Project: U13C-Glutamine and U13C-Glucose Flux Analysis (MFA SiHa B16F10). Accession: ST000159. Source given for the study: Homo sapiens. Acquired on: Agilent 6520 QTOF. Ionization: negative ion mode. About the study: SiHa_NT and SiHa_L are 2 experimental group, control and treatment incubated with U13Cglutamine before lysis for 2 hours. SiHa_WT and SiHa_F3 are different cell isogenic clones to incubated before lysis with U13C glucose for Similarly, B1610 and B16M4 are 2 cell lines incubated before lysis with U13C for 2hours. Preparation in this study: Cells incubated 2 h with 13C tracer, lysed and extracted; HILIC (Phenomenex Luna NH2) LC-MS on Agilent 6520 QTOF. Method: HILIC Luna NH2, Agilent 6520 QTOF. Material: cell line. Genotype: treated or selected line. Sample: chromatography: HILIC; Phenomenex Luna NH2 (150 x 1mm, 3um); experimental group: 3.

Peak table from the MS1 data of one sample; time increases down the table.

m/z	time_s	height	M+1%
276.872	1188	1.2e3	-
432.264	1188	1.1e3	-
819.996	1188	1.1e3	-
382.546	1189	1.9e3	-
176.895	1190	1.5e3	-
288.909	1190	1.3e3	-
374.048	1190	1.3e3	-
782.038	1190	1.2e3	-
195.034	1191	1.6e3	-
177.039	1192	1.3e3	-
249.022	1193	1.9e3	-
408.820	1194	1.4e3	-
211.914	1195	2.4e3	-
374.856	1195	1.6e3	-
368.804	1196	2.6e3	-
368.853	1196	1.5e3	-
446.768	1196	1.4e3	83
134.971	1196	1.3e3	-
452.824	1196	1.3e3	-
1001.918	1197	4.8e3	-
691.974	1197	4.8e3	-
880.022	1197	3.3e3	-
1030.010	1197	2.0e3	-
249.018	1198	2.2e3	-
312.837	1199	1.4e3	-
276.872	1199	1.2e3	-
446.783	1199	1.1e3	-
198.957	1199	1.1e3	-
196.906	1200	3.2e3	-
175.957	1200	1.2e3	-
286.911	1201	3.6e3	-
348.849	1201	2.2e3	-
264.007	1201	1.4e3	-
208.935	1202	2.3e3	-
348.844	1203	2.0e3	-
288.907	1203	1.9e3	-
191.020	1203	1.4e3	-
449.286	1203	1.3e3	-
176.930	1204	2.0e3	-
999.920	1205	4.0e3	-
